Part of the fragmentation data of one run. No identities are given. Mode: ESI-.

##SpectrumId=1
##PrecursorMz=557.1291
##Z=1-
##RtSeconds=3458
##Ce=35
m/z | Relative
349.1721 | 22
471.2847 | 26
513.1794 | 1000

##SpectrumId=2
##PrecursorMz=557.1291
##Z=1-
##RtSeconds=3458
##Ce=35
m/z | Relative
349.1613 | 19
350.1583 | 18
471.2797 | 12
472.3062 | 36
513.3377 | 510
514.1940 | 1000

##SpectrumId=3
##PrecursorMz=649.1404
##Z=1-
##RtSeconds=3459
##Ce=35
m/z | Relative
272.1573 | 629
273.1859 | 132
375.1776 | 235
457.1837 | 222
563.0278 | 67
572.4520 | 62
604.6349 | 90
605.2852 | 1000
630.3359 | 74
631.2773 | 138

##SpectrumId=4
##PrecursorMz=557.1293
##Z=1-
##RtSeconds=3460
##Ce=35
m/z | Relative
349.2452 | 19
469.3118 | 11
471.2941 | 33
513.1508 | 1000

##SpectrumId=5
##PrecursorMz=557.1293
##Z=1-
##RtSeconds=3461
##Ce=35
m/z | Relative
350.1436 | 15
470.2586 | 12
472.1430 | 27
513.1656 | 188
514.1710 | 1000
535.6995 | 11

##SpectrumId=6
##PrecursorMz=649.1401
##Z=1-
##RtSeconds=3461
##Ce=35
m/z | Relative
272.1759 | 504
375.3484 | 157
457.1827 | 303
463.4625 | 67
603.3804 | 77
604.5642 | 138
605.3757 | 1000
617.1212 | 94
630.4719 | 262
631.4481 | 284

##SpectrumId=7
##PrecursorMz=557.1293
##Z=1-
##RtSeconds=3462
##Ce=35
m/z | Relative
349.1924 | 24
471.2515 | 32
513.1882 | 1000

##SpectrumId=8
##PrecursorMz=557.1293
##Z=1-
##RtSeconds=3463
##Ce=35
m/z | Relative
349.2158 | 13
350.0989 | 14
472.2442 | 24
513.3414 | 197
514.2029 | 1000
535.4879 | 25
539.7692 | 13

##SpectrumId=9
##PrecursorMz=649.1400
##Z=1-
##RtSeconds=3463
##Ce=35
m/z | Relative
272.1075 | 188
303.1277 | 43
457.2048 | 241
587.7034 | 76
589.3544 | 133
605.1516 | 1000
611.1270 | 52
612.7663 | 64
629.8840 | 75
631.4728 | 201

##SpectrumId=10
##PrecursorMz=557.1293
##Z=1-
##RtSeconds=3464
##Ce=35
m/z | Relative
349.2141 | 17
469.2289 | 11
471.3472 | 25
513.1305 | 1000

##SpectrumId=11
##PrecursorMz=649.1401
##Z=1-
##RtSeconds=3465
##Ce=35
m/z | Relative
272.1735 | 248
273.9325 | 85
375.6671 | 78
457.3749 | 90
471.4137 | 90
547.2399 | 78
587.3271 | 126
605.2352 | 1000
607.1720 | 79
631.4334 | 181

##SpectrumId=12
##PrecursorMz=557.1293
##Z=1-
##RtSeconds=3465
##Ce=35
m/z | Relative
163.0319 | 10
472.0062 | 51
513.5630 | 350
514.2202 | 1000
535.5037 | 20
539.8680 | 11

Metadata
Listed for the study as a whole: Petroselinum crispum, blank sample
Mass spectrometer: LTQ-FT (Thermo Fisher Scientific)
Run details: tissue: shoot; cultivar: Paramount; treatment: cultivation shelf grown; organism: Petroselinum crispum
Data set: LC-MS analysis of parsley
Accession: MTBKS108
